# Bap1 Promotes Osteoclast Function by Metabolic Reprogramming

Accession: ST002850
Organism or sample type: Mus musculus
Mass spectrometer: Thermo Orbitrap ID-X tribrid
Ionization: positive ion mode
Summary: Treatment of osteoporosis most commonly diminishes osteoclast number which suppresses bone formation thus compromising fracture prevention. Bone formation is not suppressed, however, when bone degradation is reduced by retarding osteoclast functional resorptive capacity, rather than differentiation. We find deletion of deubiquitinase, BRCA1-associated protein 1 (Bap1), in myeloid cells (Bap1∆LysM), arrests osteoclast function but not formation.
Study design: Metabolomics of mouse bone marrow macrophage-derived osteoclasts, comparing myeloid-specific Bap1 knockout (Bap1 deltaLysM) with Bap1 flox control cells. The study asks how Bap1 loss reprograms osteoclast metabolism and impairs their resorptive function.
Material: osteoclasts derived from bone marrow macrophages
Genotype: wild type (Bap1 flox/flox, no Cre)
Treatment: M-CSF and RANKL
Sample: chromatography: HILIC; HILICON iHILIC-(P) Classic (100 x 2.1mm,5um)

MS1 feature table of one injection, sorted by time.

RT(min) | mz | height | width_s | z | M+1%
0.23 | 193.134 | 7.8e3 | 19 | - | -
0.23 | 513.945 | 7.7e3 | 8 | - | -
0.23 | 138.055 | 7.0e3 | 36 | - | -
0.23 | 406.280 | 6.5e3 | 11 | - | -
0.23 | 181.097 | 6.2e3 | 38 | - | -
0.23 | 155.082 | 5.9e3 | 38 | - | -
0.23 | 146.118 | 4.3e3 | 21 | - | -
0.26 | 138.091 | 1.5e5 | 40 | 1 | 9
0.26 | 125.071 | 8.3e4 | 13 | - | -
0.26 | 116.143 | 2.6e4 | 36 | - | -
0.26 | 173.479 | 2.2e4 | 29 | - | -
0.26 | 93.045 | 1.8e4 | 41 | - | -
0.26 | 113.060 | 1.3e4 | 43 | - | -
0.26 | 169.097 | 1.1e4 | 19 | - | -
0.26 | 149.071 | 1.1e4 | 15 | - | -
0.26 | 150.091 | 9.3e3 | 25 | - | -
0.26 | 186.112 | 8.5e3 | 38 | - | -
0.26 | 161.096 | 8.1e3 | 23 | - | -
0.26 | 269.211 | 6.2e3 | 23 | - | -
0.26 | 290.196 | 6.2e3 | 34 | - | -
0.26 | 90.021 | 6.1e3 | 32 | - | -
0.26 | 134.096 | 5.3e3 | 12 | - | -
0.26 | 149.096 | 4.2e3 | 21 | - | -
0.26 | 306.206 | 3.8e3 | 15 | - | -
0.30 | 134.071 | 2.0e4 | 45 | - | -
0.30 | 129.102 | 1.8e4 | 40 | - | -
0.30 | 110.060 | 1.2e4 | 40 | - | -
0.30 | 248.170 | 1.2e4 | 34 | - | -
0.30 | 192.088 | 9.2e3 | 36 | - | -
0.30 | 177.127 | 8.0e3 | 17 | - | -
0.30 | 154.061 | 8.0e3 | 36 | - | -
0.30 | 412.254 | 7.6e3 | 32 | - | -
0.30 | 123.117 | 6.9e3 | 36 | - | -
0.30 | 200.128 | 6.8e3 | 36 | - | -
0.30 | 239.128 | 6.8e3 | 25 | - | -
0.30 | 241.155 | 6.6e3 | 40 | - | -
0.30 | 228.159 | 6.0e3 | 30 | - | -
0.30 | 166.117 | 5.7e3 | 23 | - | -
0.30 | 450.270 | 5.6e3 | 11 | - | -
0.30 | 213.123 | 5.1e3 | 17 | - | -
0.30 | 400.887 | 5.0e3 | 25 | - | -
0.30 | 133.076 | 4.4e3 | 30 | - | -
0.30 | 182.154 | 4.1e3 | 11 | - | -
0.30 | 159.117 | 3.8e3 | 36 | - | -
0.33 | 257.150 | 1.1e4 | 36 | - | -
0.33 | 300.129 | 6.1e3 | 13 | - | -
0.33 | 322.910 | 4.8e3 | 10 | - | -
0.33 | 76.039 | 4.7e3 | 34 | - | -
0.33 | 182.118 | 3.9e3 | 21 | - | -
0.36 | 102.128 | 7.8e4 | 15 | - | -
0.36 | 81.045 | 5.3e4 | 30 | 1 | 9
0.36 | 123.092 | 1.5e4 | 40 | - | -
0.36 | 152.107 | 1.2e4 | 38 | - | -
0.36 | 168.077 | 1.2e4 | 40 | - | -
0.36 | 183.102 | 1.1e4 | 38 | - | -
0.36 | 130.109 | 1.0e4 | 38 | - | -
0.36 | 98.060 | 9.7e3 | 40 | - | -
0.36 | 133.101 | 8.3e3 | 34 | - | -
0.36 | 249.196 | 8.1e3 | 32 | - | -
0.36 | 271.154 | 7.1e3 | 30 | - | -
0.36 | 229.199 | 6.9e3 | 11 | - | -
0.36 | 270.170 | 6.3e3 | 29 | - | -
0.36 | 199.108 | 6.2e3 | 21 | - | -
0.36 | 191.143 | 5.9e3 | 23 | - | -
0.36 | 100.112 | 5.7e3 | 34 | - | -
0.36 | 254.175 | 5.5e3 | 30 | - | -
0.36 | 281.175 | 4.8e3 | 11 | - | -
0.36 | 93.034 | 4.6e3 | 23 | - | -
0.39 | 99.055 | 7.3e4 | 40 | - | -
0.39 | 247.167 | 6.3e4 | 39 | - | -
0.39 | 190.107 | 1.7e4 | 38 | - | -
0.39 | 111.080 | 1.4e4 | 23 | - | -
0.39 | 153.091 | 1.1e4 | 36 | - | -
0.39 | 255.159 | 1.0e4 | 34 | - | -
0.39 | 180.138 | 8.2e3 | 40 | - | -
0.39 | 168.066 | 8.0e3 | 38 | - | -
0.39 | 344.228 | 7.7e3 | 34 | - | -
0.39 | 300.202 | 7.0e3 | 34 | - | -
0.39 | 212.164 | 6.6e3 | 34 | - | -
0.39 | 184.133 | 6.4e3 | 27 | - | -
0.39 | 495.935 | 5.6e3 | 19 | - | -
0.39 | 135.055 | 5.5e3 | 32 | - | -
0.39 | 103.956 | 5.4e3 | 19 | - | -
0.39 | 137.065 | 5.2e3 | 27 | - | -
0.39 | 341.157 | 5.1e3 | 29 | - | -
0.39 | 255.120 | 4.7e3 | 29 | - | -
0.42 | 105.045 | 7.4e4 | 23 | - | -
0.42 | 142.061 | 1.7e4 | 36 | - | -
0.42 | 187.108 | 8.1e3 | 36 | - | -
0.42 | 103.955 | 7.6e3 | 34 | - | -
0.42 | 190.097 | 6.7e3 | 36 | - | -
0.42 | 172.072 | 5.9e3 | 21 | - | -
0.42 | 238.144 | 4.9e3 | 11 | - | -
0.42 | 181.086 | 4.2e3 | 8 | - | -
0.42 | 382.877 | 4.0e3 | 23 | - | -
0.45 | 104.071 | 8.7e4 | 11 | - | -
0.45 | 106.053 | 3.3e4 | 46 | - | -
0.45 | 112.051 | 2.1e4 | 40 | - | -
0.45 | 143.082 | 1.5e4 | 40 | - | -
0.45 | 194.118 | 1.4e4 | 36 | - | -
0.45 | 208.127 | 1.1e4 | 38 | - | -
0.45 | 206.154 | 7.7e3 | 32 | - | -
0.45 | 308.091 | 6.2e3 | 30 | - | -
0.45 | 300.180 | 6.0e3 | 27 | - | -
0.45 | 153.066 | 5.8e3 | 38 | - | -
0.45 | 237.123 | 5.3e3 | 34 | - | -
0.45 | 127.061 | 5.0e3 | 38 | - | -
0.45 | 204.138 | 4.9e3 | 25 | - | -
0.45 | 102.066 | 4.7e3 | 23 | - | -
0.45 | 89.035 | 4.6e3 | 17 | - | -
0.45 | 140.071 | 3.7e3 | 10 | - | -
0.49 | 91.029 | 1.4e5 | 50 | - | -
0.49 | 136.062 | 8.4e4 | 52 | - | -
0.49 | 104.037 | 5.1e4 | 48 | - | -
0.49 | 230.140 | 4.0e4 | 39 | - | -
0.49 | 127.073 | 3.6e4 | 38 | - | -
0.49 | 88.112 | 3.0e4 | 40 | - | -
0.49 | 130.159 | 2.9e4 | 40 | - | -
0.49 | 214.144 | 2.9e4 | 40 | - | -
0.49 | 90.055 | 1.8e4 | 41 | - | -
0.49 | 152.082 | 1.7e4 | 42 | - | -
0.49 | 158.154 | 1.6e4 | 38 | - | -
0.49 | 174.077 | 1.5e4 | 38 | - | -
0.49 | 151.096 | 1.2e4 | 33 | - | -
0.49 | 185.092 | 1.1e4 | 38 | - | -
0.49 | 119.086 | 9.0e3 | 40 | - | -
0.49 | 436.254 | 8.1e3 | 30 | - | -
0.49 | 394.353 | 7.2e3 | 36 | - | -
0.49 | 591.923 | 6.9e3 | 21 | - | -
0.49 | 313.162 | 6.4e3 | 27 | - | -
0.49 | 150.066 | 6.3e3 | 38 | - | -
0.49 | 313.201 | 6.2e3 | 30 | - | -
0.49 | 100.051 | 5.9e3 | 27 | - | -
0.49 | 434.039 | 5.7e3 | 21 | - | -
0.49 | 84.056 | 5.6e3 | 15 | - | -
0.49 | 434.275 | 5.0e3 | 32 | - | -
0.49 | 203.184 | 5.0e3 | 27 | - | -
0.49 | 209.117 | 4.8e3 | 17 | - | -
0.49 | 273.170 | 4.8e3 | 23 | - | -
0.49 | 208.133 | 4.1e3 | 15 | - | -
0.52 | 222.149 | 1.5e4 | 40 | - | -
0.52 | 268.104 | 1.4e4 | 38 | - | -
0.52 | 139.050 | 9.4e3 | 36 | - | -
0.52 | 135.067 | 9.0e3 | 38 | - | -
0.52 | 127.075 | 6.0e3 | 13 | - | -
0.52 | 87.067 | 5.1e3 | 13 | - | -
0.52 | 135.117 | 4.0e3 | 23 | - | -
0.52 | 402.249 | 4.0e3 | 13 | - | -
0.52 | 169.076 | 3.3e3 | 17 | - | -
0.55 | 115.087 | 2.7e4 | 42 | - | -
0.55 | 116.107 | 1.3e4 | 38 | - | -
0.55 | 92.039 | 1.1e4 | 28 | - | -
0.55 | 194.104 | 7.8e3 | 36 | - | -
0.55 | 147.055 | 6.3e3 | 29 | - | -
0.55 | 283.154 | 5.4e3 | 30 | - | -
0.55 | 167.093 | 4.9e3 | 15 | - | -
0.55 | 171.121 | 4.4e3 | 30 | - | -
0.55 | 369.189 | 3.8e3 | 21 | - | -
0.55 | 268.154 | 3.5e3 | 17 | - | -
0.58 | 214.091 | 2.4e4 | 43 | - | -
0.58 | 111.067 | 1.9e4 | 38 | - | -
0.58 | 195.123 | 1.7e4 | 43 | - | -
0.58 | 212.128 | 8.6e3 | 36 | - | -
0.58 | 109.065 | 8.0e3 | 38 | - | -
0.58 | 186.124 | 6.4e3 | 38 | - | -
0.58 | 228.123 | 6.3e3 | 29 | - | -
0.58 | 271.166 | 5.8e3 | 17 | - | -
0.58 | 107.086 | 5.4e3 | 15 | - | -
0.58 | 80.049 | 4.8e3 | 21 | - | -
0.58 | 472.275 | 4.0e3 | 17 | - | -
0.58 | 385.222 | 4.0e3 | 19 | - | -
0.58 | 246.243 | 3.7e3 | 15 | - | -
0.61 | 104.071 | 8.6e4 | 11 | - | -
0.61 | 234.077 | 3.6e4 | 36 | - | -
0.61 | 122.081 | 1.4e4 | 43 | - | -
0.61 | 329.157 | 1.3e4 | 34 | - | -
0.61 | 151.061 | 9.8e3 | 36 | - | -
0.61 | 274.165 | 8.7e3 | 34 | - | -
0.61 | 343.173 | 6.3e3 | 25 | - | -
0.61 | 131.070 | 6.3e3 | 36 | - | -
0.61 | 163.112 | 6.1e3 | 32 | - | -
0.61 | 231.143 | 5.3e3 | 29 | - | -
0.61 | 374.217 | 5.2e3 | 17 | - | -
0.61 | 295.227 | 4.8e3 | 13 | - | -
0.61 | 182.154 | 3.9e3 | 13 | - | -
0.65 | 85.076 | 3.8e4 | 8 | - | -
0.65 | 141.113 | 3.4e4 | 21 | - | -
0.65 | 213.113 | 1.1e4 | 39 | - | -
0.65 | 180.102 | 7.6e3 | 34 | - | -
0.65 | 388.254 | 6.8e3 | 30 | - | -
0.65 | 99.092 | 5.0e3 | 13 | - | -
0.65 | 183.113 | 4.4e3 | 11 | - | -
0.65 | 383.204 | 4.4e3 | 19 | - | -
0.65 | 159.076 | 3.9e3 | 11 | - | -
0.65 | 408.368 | 3.4e3 | 17 | - | -
0.68 | 176.093 | 6.1e4 | 40 | - | -
0.68 | 81.045 | 5.3e4 | 15 | - | -
0.68 | 213.098 | 3.5e4 | 40 | - | -
0.68 | 95.060 | 3.2e4 | 43 | - | -
0.68 | 126.066 | 1.5e4 | 40 | - | -
0.68 | 120.066 | 1.5e4 | 38 | - | -
0.68 | 108.068 | 1.4e4 | 41 | - | -
0.68 | 123.067 | 1.4e4 | 42 | - | -
0.68 | 276.196 | 1.4e4 | 40 | - | -
0.68 | 130.086 | 9.8e3 | 36 | - | -
0.68 | 97.040 | 7.2e3 | 36 | - | -
0.68 | 405.200 | 6.9e3 | 34 | - | -
0.68 | 224.128 | 6.1e3 | 23 | - | -
0.68 | 309.206 | 5.7e3 | 30 | - | -
0.68 | 387.199 | 5.2e3 | 29 | - | -
0.68 | 360.238 | 5.2e3 | 10 | - | -
0.68 | 193.159 | 5.0e3 | 25 | - | -
0.68 | 250.144 | 4.8e3 | 21 | - | -
0.68 | 319.167 | 4.8e3 | 29 | - | -
0.68 | 226.144 | 4.4e3 | 17 | - | -
0.68 | 234.149 | 3.6e3 | 17 | - | -
0.71 | 171.113 | 1.6e5 | 40 | - | -
0.71 | 114.066 | 1.6e5 | 49 | 1 | 4
0.71 | 104.071 | 8.5e4 | 9 | - | -
0.71 | 99.055 | 5.3e4 | 17 | - | -
0.71 | 166.097 | 4.7e4 | 38 | - | -
0.71 | 83.060 | 4.4e4 | 15 | - | -
0.71 | 165.113 | 4.1e4 | 41 | - | -
0.71 | 124.076 | 3.1e4 | 38 | - | -
0.71 | 129.077 | 1.2e4 | 34 | - | -
0.71 | 178.123 | 1.1e4 | 38 | - | -
0.71 | 380.228 | 1.1e4 | 28 | - | -
0.71 | 132.066 | 1.1e4 | 8 | - | -
0.71 | 208.108 | 9.7e3 | 38 | - | -
0.71 | 125.060 | 7.8e3 | 34 | - | -
0.71 | 290.160 | 7.5e3 | 34 | - | -
0.71 | 151.112 | 6.5e3 | 36 | - | -
0.71 | 103.131 | 6.1e3 | 29 | - | -
0.71 | 173.132 | 5.9e3 | 36 | - | -
0.71 | 260.149 | 5.1e3 | 30 | - | -
0.74 | 207.124 | 9.9e4 | 36 | - | -
0.74 | 107.060 | 2.0e4 | 38 | - | -
0.74 | 121.101 | 1.6e4 | 38 | - | -
0.74 | 114.055 | 6.4e3 | 36 | - | -
0.77 | 139.075 | 1.8e4 | 45 | - | -
0.77 | 179.107 | 1.6e4 | 38 | - | -
0.77 | 382.244 | 1.3e4 | 11 | - | -
0.77 | 324.202 | 1.2e4 | 36 | - | -
0.77 | 295.190 | 8.4e3 | 41 | - | -
0.77 | 253.180 | 7.1e3 | 13 | - | -
0.77 | 302.196 | 6.2e3 | 36 | - | -
0.80 | 843.516 | 2.5e4 | 7 | - | -
0.80 | 336.202 | 2.0e4 | 39 | - | -
0.80 | 365.207 | 1.4e4 | 7 | - | -
0.80 | 211.133 | 1.1e4 | 38 | - | -
0.80 | 157.086 | 1.1e4 | 26 | - | -
0.83 | 764.543 | 1.1e5 | 8 | 1 | 55
0.83 | 858.528 | 1.1e5 | 8 | 1 | 53
0.83 | 813.575 | 1.0e5 | 8 | - | -
0.83 | 796.568 | 9.2e4 | 7 | - | -
0.83 | 821.533 | 8.4e4 | 8 | 1 | 72
0.83 | 770.553 | 8.0e4 | 5 | - | -
0.83 | 821.584 | 6.7e4 | 12 | - | -
0.83 | 811.560 | 6.3e4 | 7 | - | -
0.83 | 776.548 | 4.8e4 | 7 | - | -
0.83 | 835.560 | 4.0e4 | 8 | - | -
0.83 | 802.559 | 2.5e4 | 7 | - | -
0.83 | 828.574 | 2.3e4 | 7 | - | -
0.83 | 428.356 | 2.3e4 | 7 | - | -
0.83 | 789.575 | 2.1e4 | 7 | - | -
0.83 | 845.531 | 2.0e4 | 7 | - | -
0.83 | 332.331 | 1.3e4 | 7 | - | -
0.86 | 387.289 | 1.3e5 | 10 | - | -
0.86 | 462.173 | 9.9e4 | 7 | - | -
0.86 | 576.330 | 9.4e4 | 7 | - | -
0.86 | 344.262 | 9.2e4 | 7 | - | -
0.86 | 539.277 | 8.5e4 | 8 | - | -
0.86 | 824.544 | 8.0e4 | 12 | - | -
0.86 | 577.519 | 7.9e4 | 7 | 1 | 40
0.86 | 559.303 | 7.7e4 | 7 | - | -
0.86 | 372.293 | 7.4e4 | 8 | - | -
0.86 | 93.173 | 5.7e4 | 7 | - | -
0.86 | 826.560 | 5.6e4 | 8 | - | -
0.86 | 852.575 | 4.4e4 | 7 | - | -
0.86 | 337.274 | 4.0e4 | 8 | - | -
0.86 | 850.559 | 3.9e4 | 8 | - | -
0.86 | 313.274 | 3.4e4 | 10 | - | -
0.86 | 93.174 | 3.3e4 | 8 | - | -
0.86 | 363.289 | 3.3e4 | 7 | - | -
0.89 | 834.528 | 1.2e5 | 8 | 1 | 50
0.89 | 930.606 | 1.2e5 | 8 | 1 | 45
0.89 | 627.535 | 8.0e4 | 8 | 1 | 51
0.89 | 253.086 | 7.3e4 | 7 | - | -
0.89 | 808.513 | 7.0e4 | 7 | - | -
0.89 | 786.528 | 6.8e4 | 8 | - | -
0.89 | 493.293 | 6.4e4 | 7 | 1 | 29
0.89 | 929.594 | 5.7e4 | 7 | - | -
0.89 | 900.560 | 5.1e4 | 8 | 1 | 67
0.89 | 625.519 | 4.1e4 | 7 | - | -
0.89 | 528.330 | 4.1e4 | 7 | - | -
0.89 | 798.530 | 3.0e4 | 12 | - | -
0.91 | 762.528 | 1.7e5 | 8 | 1 | 37
0.91 | 378.239 | 1.6e5 | 7 | - | -
0.91 | 376.225 | 1.3e5 | 8 | - | -
0.91 | 392.186 | 1.2e5 | 8 | - | -
0.91 | 590.382 | 1.2e5 | 8 | - | -
0.91 | 362.211 | 1.1e5 | 7 | - | -
0.91 | 375.159 | 1.0e5 | 7 | - | -
0.91 | 452.221 | 7.8e4 | 7 | - | -
0.91 | 297.243 | 7.2e4 | 7 | - | -
0.91 | 574.387 | 6.2e4 | 7 | - | -
0.91 | 544.340 | 6.1e4 | 8 | - | -
0.91 | 253.122 | 5.2e4 | 7 | - | -
0.91 | 784.512 | 5.0e4 | 8 | 1 | 52
0.91 | 132.056 | 4.6e4 | 48 | - | -
0.91 | 760.513 | 4.4e4 | 7 | - | -
0.91 | 295.227 | 4.1e4 | 7 | - | -
0.91 | 269.211 | 3.7e4 | 8 | - | -
0.94 | 473.279 | 1.5e5 | 7 | - | -
0.94 | 546.356 | 1.4e5 | 8 | 1 | 33
0.94 | 441.307 | 1.2e5 | 7 | - | -
0.94 | 445.248 | 1.2e5 | 7 | - | -
0.94 | 361.274 | 1.1e5 | 12 | 1 | 30
0.94 | 682.450 | 1.0e5 | 5 | - | -
0.94 | 518.324 | 9.5e4 | 7 | - | -
0.94 | 562.350 | 9.2e4 | 7 | - | -
0.94 | 251.128 | 8.2e4 | 7 | - | -
0.94 | 825.508 | 8.1e4 | 7 | - | -
0.94 | 455.323 | 7.8e4 | 7 | - | -
0.94 | 120.081 | 6.2e4 | 7 | - | -
0.94 | 618.413 | 6.0e4 | 8 | - | -
0.94 | 358.234 | 5.0e4 | 7 | - | -
0.94 | 133.063 | 4.9e4 | 48 | - | -
0.97 | 350.207 | 1.4e5 | 8 | - | -
0.97 | 98.071 | 1.1e5 | 5 | - | -
0.97 | 401.276 | 9.8e4 | 7 | - | -
0.97 | 572.298 | 9.6e4 | 5 | - | -
0.97 | 450.270 | 3.7e4 | 8 | - | -
1.03 | 447.226 | 1.7e5 | 10 | - | -
1.03 | 132.102 | 1.5e5 | 17 | - | -
1.03 | 431.232 | 1.4e5 | 8 | - | -
1.03 | 439.291 | 1.1e5 | 8 | - | -
1.03 | 500.308 | 9.2e4 | 17 | - | -
1.05 | 163.148 | 1.6e5 | 8 | - | -
1.05 | 328.223 | 1.4e5 | 12 | - | -
1.05 | 496.313 | 1.2e5 | 8 | - | -
1.11 | 520.277 | 1.6e5 | 5 | - | -
1.11 | 84.285 | 1.3e5 | 8 | - | -
1.11 | 90.066 | 1.3e5 | 8 | - | -
1.11 | 87.063 | 1.3e5 | 7 | - | -
1.11 | 84.621 | 1.1e5 | 10 | - | -
1.11 | 765.562 | 1.0e5 | 15 | - | -
1.11 | 385.245 | 7.4e4 | 15 | - | -
1.11 | 87.064 | 7.4e4 | 8 | - | -
1.14 | 716.560 | 1.6e5 | 12 | - | -
1.14 | 256.264 | 1.6e5 | 8 | - | -
1.14 | 772.621 | 1.6e5 | 8 | 1 | 76
1.14 | 81.395 | 1.5e5 | 10 | - | -
1.14 | 89.843 | 1.5e5 | 10 | - | -
1.14 | 81.395 | 1.4e5 | 8 | - | -
1.14 | 508.303 | 1.4e5 | 7 | - | -
1.14 | 880.584 | 1.3e5 | 8 | - | -
1.14 | 771.572 | 1.1e5 | 15 | - | -
1.14 | 742.539 | 1.0e5 | 15 | - | -
1.14 | 486.292 | 1.0e5 | 20 | - | -
1.14 | 692.559 | 9.2e4 | 8 | - | -
1.16 | 217.107 | 1.7e5 | 8 | - | -
1.16 | 345.213 | 1.7e5 | 13 | - | -
1.16 | 460.277 | 1.3e5 | 8 | - | -
1.16 | 401.239 | 1.1e5 | 7 | - | -
1.16 | 678.471 | 1.0e5 | 10 | - | -
1.16 | 742.575 | 9.9e4 | 12 | - | -
1.19 | 253.165 | 1.7e5 | 7 | - | -
1.19 | 445.233 | 1.7e5 | 12 | - | -
1.19 | 652.413 | 1.4e5 | 7 | - | -
1.19 | 532.340 | 1.2e5 | 7 | - | -
1.19 | 648.424 | 1.1e5 | 7 | - | -
1.19 | 375.224 | 1.0e5 | 12 | - | -
1.19 | 442.266 | 8.5e4 | 15 | - | -
1.19 | 557.329 | 8.3e4 | 10 | - | -
1.19 | 553.334 | 6.6e4 | 18 | - | -
1.22 | 330.203 | 1.4e5 | 7 | - | -
1.22 | 478.293 | 1.2e5 | 8 | - | -
1.22 | 123.080 | 1.2e5 | 32 | - | -
1.22 | 636.424 | 1.1e5 | 5 | - | -
1.22 | 263.139 | 9.3e4 | 7 | - | -
1.22 | 620.393 | 9.2e4 | 8 | - | -
1.22 | 427.255 | 9.0e4 | 7 | - | -
1.22 | 446.261 | 8.8e4 | 12 | - | -
1.22 | 600.367 | 7.6e4 | 7 | - | -
1.25 | 371.229 | 1.6e5 | 10 | - | -
1.25 | 594.377 | 1.5e5 | 13 | - | -
1.25 | 253.118 | 1.4e5 | 7 | - | -
1.25 | 416.356 | 1.4e5 | 7 | - | -
1.25 | 498.238 | 1.3e5 | 8 | - | -
1.25 | 703.539 | 1.2e5 | 5 | - | -
1.25 | 595.345 | 9.7e4 | 7 | - | -
1.25 | 571.291 | 8.9e4 | 7 | - | -
1.25 | 86.096 | 7.2e4 | 20 | - | -
1.25 | 716.523 | 6.8e4 | 12 | - | -
1.25 | 74.096 | 5.8e4 | 10 | - | -
1.28 | 422.348 | 1.7e5 | 7 | - | -
1.28 | 424.342 | 1.3e5 | 5 | - | -
1.28 | 510.304 | 1.2e5 | 12 | - | -
1.28 | 356.352 | 1.0e5 | 10 | - | -
